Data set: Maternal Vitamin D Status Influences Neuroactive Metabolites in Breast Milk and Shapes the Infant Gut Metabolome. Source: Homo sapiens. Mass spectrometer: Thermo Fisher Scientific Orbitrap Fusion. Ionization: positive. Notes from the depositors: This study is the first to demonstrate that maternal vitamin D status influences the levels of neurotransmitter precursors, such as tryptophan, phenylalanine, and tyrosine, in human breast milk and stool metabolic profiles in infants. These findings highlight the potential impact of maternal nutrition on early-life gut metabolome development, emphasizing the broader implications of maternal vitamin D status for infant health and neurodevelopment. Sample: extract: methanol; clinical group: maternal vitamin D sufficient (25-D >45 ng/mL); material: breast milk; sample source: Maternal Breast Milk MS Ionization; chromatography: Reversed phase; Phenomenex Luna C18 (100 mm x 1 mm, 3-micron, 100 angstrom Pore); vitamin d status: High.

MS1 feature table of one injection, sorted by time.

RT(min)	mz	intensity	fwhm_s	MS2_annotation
31.92	498.4154	3.8e5	10
31.93	136.0215	2.4e5	8
31.93	124.0869	1.7e5	33
32.04	136.0216	2.2e5	6
32.07	136.0215	1.9e5	1
32.08	136.0216	1.6e5	2
32.18	144.9821	2.6e5	20
32.18	136.0215	2.3e5	6
32.18	124.0869	1.7e5	9
32.22	498.4155	2.9e5	14
32.22	491.3705	1.2e5	21
32.26	136.0215	2.3e5	9	C7H6NS+
32.46	124.0870	1.5e5	3
32.59	537.4122	1.4e5	9
32.66	144.9821	2.5e5	28
32.70	136.0216	2.6e5	32	C7H6NS+
32.70	124.0869	1.9e5	17	C6H10N3+
32.71	601.4855	6.0e5	13
32.71	581.4382	1.6e5	13
32.71	261.1308	1.2e5	53
32.85	144.9821	2.2e5	20
32.97	136.0216	1.9e5	4
33.10	136.0216	2.0e5	6
33.17	393.2974	7.9e5	15
33.17	136.0215	2.0e5	2
33.20	136.0216	1.5e5	2
33.24	136.0216	1.3e5	2
33.26	144.9821	1.4e5	3
33.31	144.9822	1.2e5	4
33.87	111.0203	1.2e5	4
33.91	426.3582	1.7e5	3
34.01	498.4155	1.9e5	3
34.10	111.0203	1.4e5	2
34.20	498.4155	2.3e5	4
34.21	601.4856	4.8e5	4
34.32	498.4155	2.1e5	5
34.61	601.4855	3.7e5	5
34.68	144.9821	1.4e5	7
34.71	111.0203	3.4e5	3
34.71	602.4877	1.7e5	5
34.76	111.0203	8.8e5	3
34.77	112.9668	1.5e5	3
34.78	100.5100	1.7e5	5
34.79	112.0180	3.6e5	3
34.81	111.0203	1.4e6	6
34.81	277.6901	6.2e5	10
34.81	308.1876	5.8e5	14
34.81	298.2035	5.5e5	10
34.81	305.6912	4.3e5	12
34.81	307.6911	4.3e5	14
34.81	184.9855	3.3e5	14
34.81	100.5100	2.2e5	3
34.81	102.0339	2.1e5	8
34.81	144.9821	2.1e5	6
34.81	523.8720	2.0e5	13
34.81	494.3724	2.0e5	9
34.81	153.9933	1.7e5	14
34.81	141.9833	4.2e5	6
34.81	457.3884	3.5e5	20
34.81	246.1614	2.0e5	12
34.84	139.9878	1.2e6	17
34.84	112.9668	2.1e5	7
34.84	139.0179	1.2e5	17
34.85	112.0179	5.0e5	13
34.85	111.5220	1.3e5	16
34.86	111.0203	1.3e6	6
34.86	141.9833	4.3e5	18
34.86	100.5100	2.3e5	22
34.86	115.9641	2.2e5	2
34.87	327.7031	3.8e5	14
34.88	207.0175	3.1e5	20
34.88	165.9910	2.4e5	12
34.88	328.7009	1.8e5	14
34.88	255.1478	1.7e5	20
34.88	209.0129	1.4e5	19
34.89	307.1896	1.4e6	14
34.89	156.9906	2.9e5	25
34.92	526.0100	2.0e5	26
34.94	115.9641	2.2e5	8
34.95	165.9829	1.4e5	25
34.96	338.3416	1.4e5	20
34.96	195.9935	1.4e5	22
34.96	475.3989	1.3e6	21
34.96	393.2971	5.9e5	26
34.96	543.9827	5.7e5	35
34.96	144.9821	4.9e5	23
34.96	426.3577	2.4e5	34
34.96	545.9781	2.1e5	35
34.96	223.9883	2.0e5	33
34.96	409.3097	1.2e5	21
34.97	498.4150	2.9e5	20
34.97	502.9562	1.6e5	38
34.97	484.9834	1.4e5	25
34.98	111.0203	1.2e6	3
34.98	124.0870	1.1e5	34
35.00	147.0652	1.3e5	5
35.02	388.3418	2.0e5	39	C22H46NO4+
35.05	112.0180	3.3e5	13
35.06	158.9613	3.2e5	5
35.12	371.3003	1.6e5	3
35.14	139.9879	6.0e5	17
35.19	306.1896	4.7e5	23
35.19	156.9906	2.3e5	3
35.19	147.0652	1.6e5	9
35.21	113.9636	1.1e6	2
35.22	128.9508	2.8e5	7
35.23	156.9906	2.2e5	3
35.24	112.0180	2.5e5	34
35.24	147.0652	1.7e5	3
35.27	113.9636	1.5e6	5
35.27	115.9641	1.8e5	7
35.30	500.9558	6.8e5	38
35.31	141.9586	2.5e5	10
35.31	371.3006	1.5e5	12
35.33	147.0652	1.7e5	5
35.34	113.9637	1.8e6	3
35.36	156.9906	2.2e5	3
35.36	115.9641	1.7e5	3
35.37	169.9773	6.7e5	13
35.38	371.3287	1.7e5	58
35.39	113.9636	1.9e6	4
35.39	110.0201	4.3e5	26
35.40	517.9585	1.5e5	41
35.41	541.9823	4.0e5	37
35.41	545.9534	1.9e5	44
35.41	115.9641	1.7e5	2
35.43	113.9637	2.0e6	3
35.43	137.9875	3.7e5	15
35.45	113.9637	2.0e6	1
35.45	115.9641	1.8e5	5
35.45	156.9906	2.1e5	5
35.47	129.0546	2.5e5	38
35.47	149.9561	1.2e5	64
35.48	113.9636	2.1e6	4
35.49	154.9902	1.9e6	20
35.50	115.9641	1.6e5	5
35.54	111.0203	4.7e5	4
35.54	141.9586	3.8e5	14
35.54	147.0652	1.7e5	10
35.56	113.9637	2.1e6	3
35.58	254.1476	1.3e5	61
35.59	111.0203	4.2e5	8
35.59	156.9907	2.0e5	5
35.59	128.9508	6.4e5	23
35.63	113.9637	2.2e6	5
35.63	154.9902	2.0e6	14
35.63	182.9851	6.2e5	26
35.63	139.9879	3.6e5	10
35.63	354.1362	1.4e5	78
35.66	128.9507	7.2e5	4
35.67	113.9637	2.3e6	9
35.68	147.0652	1.7e5	9
35.69	371.3006	1.5e5	16
35.73	182.9851	6.8e5	9
35.73	147.0652	1.7e5	6
35.73	152.9949	1.3e5	70
35.75	141.9586	4.2e5	16
35.75	111.9685	1.2e5	86
35.75	141.9833	1.1e5	2
35.76	156.9907	1.8e5	4
35.76	371.3006	1.5e5	25
35.77	115.9641	1.5e5	5
35.79	111.0203	3.8e5	30
35.81	156.9907	1.7e5	2
35.86	147.0652	1.7e5	19
35.88	128.9507	8.2e5	13
35.88	141.9586	4.3e5	4
35.88	199.9879	3.2e5	83
35.89	516.2372	1.4e5	85
35.92	156.9660	1.8e5	87
35.92	227.9828	1.7e5	85
35.92	187.9596	1.5e5	85
35.93	113.9637	2.2e6	3
35.93	156.9907	1.6e5	8
35.94	141.9586	4.0e5	9
35.94	184.9609	2.0e5	86
35.94	186.9561	3.4e6	95
35.96	113.9637	2.1e6	4
36.00	113.9637	2.0e6	3
36.01	128.9507	8.4e5	14
36.01	158.9612	3.0e6	88
36.03	204.9668	1.4e5	100
36.04	182.9851	5.6e5	16
36.04	371.3317	1.5e5	4
36.06	113.9637	2.0e6	6
36.06	176.9719	3.0e5	97
36.06	111.9845	1.7e5	81
36.06	169.9772	1.1e6	77
36.06	146.9613	1.7e5	97
36.06	130.9665	1.2e5	110
36.09	156.9907	1.4e5	5
36.10	137.9875	4.6e5	46
36.12	141.9586	3.8e5	5
36.13	147.0652	1.7e5	3
36.14	171.9930	1.2e5	100
36.17	113.9637	1.8e6	2
36.17	115.9641	1.2e5	2
36.19	129.0546	2.6e5	123
36.20	141.9586	3.6e5	3
36.21	147.0652	1.7e5	11
36.22	371.3006	1.6e5	19
36.22	115.9641	1.3e5	5
36.23	113.9637	1.8e6	8
36.23	128.9507	8.1e5	3
36.23	156.9907	1.3e5	6
36.24	137.9875	4.0e5	28
36.28	128.9507	7.8e5	13
36.31	115.9641	1.2e5	4
36.31	156.9907	1.2e5	27
36.36	147.0652	1.6e5	2
36.36	114.9715	1.5e5	132
36.37	115.9641	1.2e5	3
36.45	147.0652	1.7e5	41
36.48	115.9641	1.2e5	9
36.51	371.3006	1.6e5	11
36.60	182.9851	3.3e5	23
36.65	113.9637	1.3e6	11
36.67	371.3007	1.9e5	9
36.71	172.9563	3.2e5	74
36.82	371.3010	1.6e5	16
36.85	113.9637	1.3e6	12
36.92	201.9757	2.1e5	8
36.94	201.9757	2.2e5	4
36.94	199.9753	2.0e5	12
37.03	371.3008	1.7e5	7
37.07	182.9851	3.3e5	13
37.08	113.9637	1.2e6	6
37.10	113.9637	1.1e6	2
37.19	113.9637	1.1e6	5
37.20	371.3007	1.7e5	16
37.23	371.3289	1.4e5	67
37.26	113.9637	1.1e6	7
37.32	182.9851	3.2e5	16
37.36	113.9637	1.1e6	8
37.36	371.3007	1.5e5	18
37.48	113.9637	1.0e6	3
37.55	113.9637	9.7e5	2
37.60	129.0546	2.1e5	34
37.69	113.9637	9.5e5	2
37.69	371.3006	1.7e5	19
37.85	113.9637	9.5e5	7
37.97	371.3007	1.5e5	24
38.15	129.0546	2.0e5	5
38.23	113.9637	8.5e5	2
38.31	371.3009	1.4e5	6
38.33	129.0546	2.0e5	11
38.37	186.9562	6.3e5	24
38.41	371.3007	1.5e5	17
38.44	129.0546	1.9e5	4
38.50	113.9637	8.3e5	2
38.55	129.0546	2.0e5	12
38.64	371.3014	1.2e5	8
38.64	113.9637	8.1e5	3
38.76	129.0546	1.9e5	2
38.79	186.9562	5.2e5	8
38.85	371.3008	1.3e5	9
38.95	371.3009	1.3e5	10
38.97	186.9562	5.0e5	18
39.12	371.3013	1.5e5	10
39.25	186.9562	4.1e5	8
